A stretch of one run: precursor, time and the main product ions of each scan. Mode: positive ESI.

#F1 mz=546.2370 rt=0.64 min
strong (>30%): 203.1029
medium (5-30%): 332.1451 245.0771 227.0667 185.0926 199.0713 235.0924
weak (<5%): 217.0827 215.1389 157.0974 129.1025 181.0616 116.0706 230.1139 187.1081 216.1436 102.0550 231.1169 302.1708 84.0811

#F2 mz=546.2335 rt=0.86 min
strong (>30%): 203.1030
medium (5-30%): 215.1400 245.0776 216.1434 227.0665 230.1143 119.0817 199.0718
weak (<5%): 231.1176 181.0614 217.0831 317.1904 116.0708 185.0927 528.2853 144.0658 316.1863 84.0448 195.0766 129.1027 344.1469 331.1614

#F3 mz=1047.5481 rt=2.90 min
strong (>30%): 1047.5514
medium (5-30%): 918.4996 534.3055 647.3918
weak (<5%): 775.4377 781.9781 406.4652

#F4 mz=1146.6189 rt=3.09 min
strong (>30%): 1146.6179
medium (5-30%): 1047.5527 775.4498 534.3054 647.3911
weak (<5%): 692.4202 918.5117 948.4880 811.0346 720.3750 577.3146 643.2394 516.7204 794.5643 508.2361 150.1161

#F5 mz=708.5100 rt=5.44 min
strong (>30%): 495.2670 439.2043 551.3292 607.3922 341.2692 663.4561
medium (5-30%): 167.9800 383.1414 401.2074 327.0794 466.2307 124.9379 185.9904 423.1861 287.1953 95.0856 553.5079 567.5043
weak (<5%): 81.0701 83.0857 369.3001 176.9930

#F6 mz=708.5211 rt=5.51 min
strong (>30%): 495.2667 439.2041 607.3924 551.3293 663.4540
medium (5-30%): 383.1410 341.2695 167.9799 327.0788 401.2079 185.9909 124.9380 466.2321 553.5139
weak (<5%): 423.1899 81.0701 287.1960 95.0858 567.5002 97.1012 83.0859

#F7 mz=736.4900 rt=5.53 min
strong (>30%): 736.4882 167.9800
medium (5-30%): 401.2067 124.9377 466.2299 423.1895 185.9906 429.2395 315.2274
weak (<5%): 451.2208 176.9927 693.4406 494.2655 226.0226 287.1971 142.9481 181.9960 122.0701

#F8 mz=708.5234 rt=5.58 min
strong (>30%): 495.2670 607.3918 439.2039 551.3293 663.4551
medium (5-30%): 383.1414 341.2696 167.9800 327.0783 401.2083 466.2304 124.9377 185.9909 95.0857
weak (<5%): 553.5107 287.1960 423.1895 567.5098 81.0703 369.3005

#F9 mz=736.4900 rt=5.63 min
strong (>30%): 736.4887
medium (5-30%): 167.9802 124.9374 401.2079 466.2330 423.1892 185.9914
weak (<5%): 315.2283 429.2380 394.9243 176.9932

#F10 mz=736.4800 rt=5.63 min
strong (>30%): 736.4886
medium (5-30%): 167.9799 401.2070 124.9380 466.2341 185.9906 423.1902
weak (<5%): 429.2395 315.2285 693.4419 176.9928 453.4042 338.0276 308.0018 96.0833

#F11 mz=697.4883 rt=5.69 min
strong (>30%): 697.4891
medium (5-30%): 598.4199 584.4049 485.3361 667.4755 439.3293 372.2506
weak (<5%): 554.3954 471.3203 538.4008 455.3237 568.4112 86.0965 279.1679 378.2382 358.2366 402.6692 476.8579 166.0855 633.4641 80.8758 158.1648

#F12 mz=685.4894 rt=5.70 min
strong (>30%): 685.4891
medium (5-30%): 572.4044 459.3199 473.3356 655.4771 542.3932
weak (<5%): 586.4201 346.2360 413.3141 526.3972 360.2517 427.3303 279.1678 429.3095 443.3237 154.0842 556.4105 554.3893 378.2402 265.1508 392.2510 571.4208

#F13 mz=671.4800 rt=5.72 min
strong (>30%): 671.4733
medium (5-30%): 572.4055 641.4591
weak (<5%): 473.3318 459.3213 487.3558 558.3794 427.3272 542.3920 489.3179

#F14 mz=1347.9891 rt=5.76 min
strong (>30%): 685.4889 686.4930 586.4219
medium (5-30%): 587.4208 487.3604 466.4270 206.1470

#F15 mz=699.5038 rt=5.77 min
strong (>30%): 699.5047
medium (5-30%): 586.4200 473.3355 487.3508 556.4111 669.4921
weak (<5%): 427.3295 360.2520 600.4390 540.4120 279.1684 374.2684 441.3462 443.3264 570.4197 392.2545 336.1884 457.3408

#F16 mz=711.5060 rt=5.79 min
strong (>30%): 711.5052
medium (5-30%): 612.4337 499.3527 598.4211 681.4924
weak (<5%): 86.0966 386.2652 513.3688 488.3012 164.8574

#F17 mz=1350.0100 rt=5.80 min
strong (>30%): 699.5055 673.4905
medium (5-30%): 487.3537 574.4211 586.4153 600.1124 473.9331 255.9664
weak (<5%): 175.7950 162.1288

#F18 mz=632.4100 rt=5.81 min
strong (>30%): 632.4145
medium (5-30%): 293.1732 248.1291 266.1385 572.3939
weak (<5%): 460.2668 205.1235 516.3300 483.7408 408.0529 174.1769 91.0030 379.2132

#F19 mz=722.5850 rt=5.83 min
strong (>30%): 86.0966
medium (5-30%): 231.1713 419.3658 447.3578 185.1653 213.1601 217.1547
weak (<5%): 383.9620 465.3694 656.0204 648.7936 284.0135 526.7224

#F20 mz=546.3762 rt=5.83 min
strong (>30%): 546.3770 293.1721
medium (5-30%): 434.2515 222.1130 240.1239 181.0475
weak (<5%): 391.2818 489.2570 326.1332 187.9450 81.0350

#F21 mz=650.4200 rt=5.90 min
strong (>30%): 650.4236 590.4035 284.1493 396.2745
medium (5-30%): 568.4244 478.2774 154.0868 238.1445 200.0916 182.0813 173.0278 183.0658 466.9755
weak (<5%): 456.2937 158.1694

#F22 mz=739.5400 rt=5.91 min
strong (>30%): 739.5358
medium (5-30%): 626.4508 513.3677 709.5276 527.3842 400.2824 640.4661 467.3619 596.4419
weak (<5%): 279.1664 481.3758 483.3593 414.3017 245.7650 154.0844 225.2288 665.5362 545.7799 141.8395 125.9284

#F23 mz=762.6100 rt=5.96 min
strong (>30%): 86.0967
medium (5-30%): 231.1714 487.3898 459.3959 245.1867
weak (<5%): 473.3723 604.4654 227.1771 199.1806 505.3980 432.0525 561.0894 91.9305 132.1022 724.4336 213.1609 491.3849 445.3798 107.9235 745.3747 651.8306 508.9999

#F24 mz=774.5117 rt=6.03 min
strong (>30%): 774.5068
medium (5-30%): 714.4941 288.1597 334.1662 270.1491 602.3677 242.1542 352.1757 260.1637 306.1685 654.4668 316.1524 542.3404 243.1378
weak (<5%): 430.2192 195.0031 756.5645 261.1476 486.2799 214.1588 298.1433 519.2939

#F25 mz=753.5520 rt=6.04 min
strong (>30%): 753.5524
medium (5-30%): 640.4670 527.3824 723.5394
weak (<5%): 414.2998 481.3785 610.4541 198.9748 594.4617 279.1685 541.3998 654.4815 497.3747 142.8702 635.2762 267.1678 422.9945

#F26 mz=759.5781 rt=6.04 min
strong (>30%): 759.5764
medium (5-30%): 647.4479 195.0032 535.3270
weak (<5%): 423.2000 378.2026 89.0152 354.0749 123.0508 143.9144 405.1368

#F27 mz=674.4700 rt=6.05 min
strong (>30%): 293.1725 208.1332 250.1428 294.1332 421.2581 335.2207
medium (5-30%): 237.1098 630.7053 95.0468 312.1424 509.6660 395.6771 99.9407 93.8582 139.1775

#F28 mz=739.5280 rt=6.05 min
strong (>30%): 739.5356 86.0966
medium (5-30%): 640.4677 245.1859 541.3987 527.3837 199.1807 246.1891 421.3789 422.3839 450.3790
weak (<5%): 709.5278 87.1000 227.1763 468.3905 626.4506 594.4623 581.4695 610.4545 449.3745 495.3955 132.1023

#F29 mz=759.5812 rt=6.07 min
strong (>30%): 759.5773
medium (5-30%): 647.4507 195.0030 535.3280
weak (<5%): 423.2016 564.8698 244.9612 342.0063 331.9923 316.0008 91.9254 85.9082

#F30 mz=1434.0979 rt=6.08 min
strong (>30%): 741.5527 715.5364
medium (5-30%): 628.4660 515.3827 602.4484 503.3846
weak (<5%): 711.5329 863.0425 809.0635 998.1782 413.1676 410.1806 298.0963 237.9918

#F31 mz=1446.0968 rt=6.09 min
strong (>30%): 753.5525 715.5347
medium (5-30%): 741.5513 640.4669 1409.0171 1335.2797 654.4800 235.2803 192.2050 432.1250 258.7350 401.3738
weak (<5%): 135.0002

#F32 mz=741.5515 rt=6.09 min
strong (>30%): 741.5521 628.4674
medium (5-30%): 515.3831 711.5424 598.4569 402.2984
weak (<5%): 469.3781 582.4594 279.1681 485.3748 392.2545 154.0840 497.3738 610.4522 267.1680

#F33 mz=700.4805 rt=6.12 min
strong (>30%): 700.4778
medium (5-30%): 320.1494 256.1335 640.4570 528.3295 164.0089 274.1441 246.1490 302.1378 228.1387 416.2052 120.9665
weak (<5%): 292.1541 588.3513 657.4468 201.1274 229.1231 559.4706 537.4908 261.1098 173.0605 317.1738

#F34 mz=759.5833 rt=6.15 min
strong (>30%): 759.5773 195.0033
medium (5-30%): 647.4517 535.3226 565.5232
weak (<5%): 574.2463 576.9230 647.0887 94.0507 109.0703

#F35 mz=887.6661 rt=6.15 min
strong (>30%): 887.6607
medium (5-30%): 775.5328 663.4083
weak (<5%): 650.0884 654.2205 108.9758 691.2973 313.7008 376.0011

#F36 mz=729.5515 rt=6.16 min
strong (>30%): 729.5519
medium (5-30%): 616.4674 503.3827
weak (<5%): 699.5404 586.4576 390.2985 457.3766 570.4652 279.1675 473.3744 392.2526 154.0846

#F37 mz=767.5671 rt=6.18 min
strong (>30%): 767.5674
medium (5-30%): 654.4831 541.3979 428.3143 495.3932
weak (<5%): 737.5572 624.4731 608.4766 279.1680 511.3879 154.0837 392.2525 198.9749 555.4122 267.1687 636.4703 668.4995

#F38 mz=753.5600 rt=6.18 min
strong (>30%): 753.5611
medium (5-30%): 654.4827 198.9747
weak (<5%): 555.4167 86.0965 245.1852 527.3790 723.5300 640.4609 541.3970 566.1520 545.8878 100.0212 202.8163 191.1227 298.2919

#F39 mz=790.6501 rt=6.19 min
strong (>30%): 86.0967 245.1860
medium (5-30%): 501.4073 473.4097 227.1753 199.1813 722.4672
weak (<5%): 551.3986 632.4977 519.4224 231.1694 518.4305 132.1024 193.7742

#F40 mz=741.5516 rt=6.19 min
strong (>30%): 741.5563
medium (5-30%): 628.4672 529.3987 642.4788 711.5381 416.3129
weak (<5%): 483.3930 598.4556 515.3790 265.1527 535.0060 224.9202 138.8335 144.0096

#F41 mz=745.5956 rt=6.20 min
strong (>30%): 86.0967
medium (5-30%): 195.0032 245.1856 231.1715 473.4122 501.4067 199.1808 227.1761 515.4208
weak (<5%): 127.1229 200.1657 487.4271 551.5033 132.1020 186.1495

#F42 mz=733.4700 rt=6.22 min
strong (>30%): 86.0966
medium (5-30%): 245.1865 489.4063 199.1809 461.4110 227.1753 561.3420 673.4719
weak (<5%): 132.1021 200.1651

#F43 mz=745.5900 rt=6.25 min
strong (>30%): 86.0967 195.0032
medium (5-30%): 231.1711 487.4279 515.4225 185.1649 213.1605
weak (<5%): 199.1812 155.1181 361.1264

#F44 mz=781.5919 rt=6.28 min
strong (>30%): 781.5869 668.5004
medium (5-30%): 555.4149 198.9744 442.3314 509.4036
weak (<5%): 638.4919 226.7700 450.6961 645.1407 307.2397 87.0477 299.8670

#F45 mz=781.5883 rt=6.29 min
strong (>30%): 781.5847
medium (5-30%): 668.4993 555.4146 751.5784 442.3315 638.4896 198.9746
weak (<5%): 509.4045 279.1699 622.4952 392.2523 154.0833 593.3000 378.8331

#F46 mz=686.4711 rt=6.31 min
strong (>30%): 164.0085 120.9664 686.4678 545.4553
medium (5-30%): 523.4723 643.4321 81.0701 343.1595

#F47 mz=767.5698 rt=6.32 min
strong (>30%): 767.5704
medium (5-30%): 654.4838 555.4149 198.9757 668.5005 737.5566
weak (<5%): 442.3284 509.4090 428.9987 557.5999 693.4395 102.0275 638.4940 328.4014 187.8538 268.2953 211.8930

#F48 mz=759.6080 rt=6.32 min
strong (>30%): 86.0967
medium (5-30%): 245.1863 195.0033 515.4224 199.1810 487.4262 227.1759
weak (<5%): 132.1022 532.4427

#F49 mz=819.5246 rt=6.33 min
strong (>30%): 819.5243 259.0967 305.1018 323.1121
medium (5-30%): 287.0918 277.1080 759.5049 231.1025 241.0863 213.0907 243.1034
weak (<5%): 582.6713 185.0965 160.9499 410.4718 155.1910 135.9216

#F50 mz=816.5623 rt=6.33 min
strong (>30%): 816.5593
medium (5-30%): 756.5366 644.4132 316.1536 270.1488 272.1649 293.1740 334.1642 242.1539 362.1634
weak (<5%): 532.2909 91.9250 298.1429 244.1703 288.1602 767.6177 308.1094

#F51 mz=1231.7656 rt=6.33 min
strong (>30%): 219.1749 1157.6923 1198.7733
medium (5-30%): 369.2065 1231.7517 719.4129 203.1428 413.2320 703.4158 937.5642 301.1778 1118.6222 1183.7041 259.1698

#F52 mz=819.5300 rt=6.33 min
strong (>30%): 819.5231 323.1136
medium (5-30%): 259.0958 277.1071 287.0917 759.5027 231.1014 213.0907 305.1017 241.0873
weak (<5%): 185.0966 475.2343 215.1063 699.4727 246.2017

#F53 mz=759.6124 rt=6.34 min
strong (>30%): 86.0967 195.0029
medium (5-30%): 245.1860 565.5204 515.4194 199.1810 487.4251
weak (<5%): 431.0809 731.2385 417.2684 532.4382 410.3482 134.8428 356.0692

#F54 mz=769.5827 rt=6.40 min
strong (>30%): 769.5832
medium (5-30%): 656.4987 543.4141 626.4885
weak (<5%): 739.5745 430.3301 497.4079 610.4914 513.4062 279.1680 392.2531 154.0843 543.4969

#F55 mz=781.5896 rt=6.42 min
strong (>30%): 781.5866
medium (5-30%): 668.5000 198.9745 555.4144 751.5731
weak (<5%): 569.4371 622.4948 638.4886 509.4109 220.9534 682.5220 543.2177 292.3252 200.9774 363.1711 327.9278 153.8651 330.3558 432.2609 101.9300 188.9630

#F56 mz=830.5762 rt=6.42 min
strong (>30%): 830.5762
medium (5-30%): 260.1649 288.1592 770.5507 334.1647
weak (<5%): 270.1495 242.1543 316.1542 658.4243 710.1203 306.1700 261.1500 136.8170 116.9745 76.0481

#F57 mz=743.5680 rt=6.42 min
strong (>30%): 743.5679
medium (5-30%): 630.4811 517.3963
weak (<5%): 644.4984 713.5605 531.4124 281.3092 386.1169 302.7029 167.8881

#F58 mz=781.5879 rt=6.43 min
strong (>30%): 781.5887 198.9752
medium (5-30%): 668.4972 555.4169
weak (<5%): 204.0855 274.0435 344.7110 78.0171 87.9772 112.0470 75.1092 190.1615 160.1714

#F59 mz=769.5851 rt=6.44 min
strong (>30%): 769.5831
medium (5-30%): 656.4974 543.4112 626.4846 699.2142
weak (<5%): 599.3076

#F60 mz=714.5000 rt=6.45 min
strong (>30%): 164.0087 120.9664 551.5043
medium (5-30%): 573.4848 671.4634 401.2068 390.3408 335.2246 261.9019

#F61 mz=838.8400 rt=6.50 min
strong (>30%): 226.9521 158.9645
medium (5-30%): 90.9769 362.9264 430.9155
weak (<5%): 294.9380 670.6512 441.2025 594.8393 434.4154 304.0930 316.2406

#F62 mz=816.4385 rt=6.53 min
strong (>30%): 816.4373
weak (<5%): 114.1802 253.4787 96.6525 110.2296 176.3070 109.3605 78.4480 91.2471

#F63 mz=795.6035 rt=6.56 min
strong (>30%): 795.6025
medium (5-30%): 696.5289 583.4439 198.9754 682.5172
weak (<5%): 537.4469 765.5901 470.3633 406.7428 102.8573

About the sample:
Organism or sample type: Bacillus subtilis
Instrument: Q Exactive
Study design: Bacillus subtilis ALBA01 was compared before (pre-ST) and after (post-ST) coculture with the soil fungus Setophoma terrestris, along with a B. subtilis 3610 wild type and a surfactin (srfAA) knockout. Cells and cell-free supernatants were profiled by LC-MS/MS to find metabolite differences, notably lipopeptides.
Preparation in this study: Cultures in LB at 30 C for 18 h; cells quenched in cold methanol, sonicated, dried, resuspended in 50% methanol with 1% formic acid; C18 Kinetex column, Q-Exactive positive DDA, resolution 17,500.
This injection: medium: LB
Title: Bacilus subtilis fungus interaction II
Accession: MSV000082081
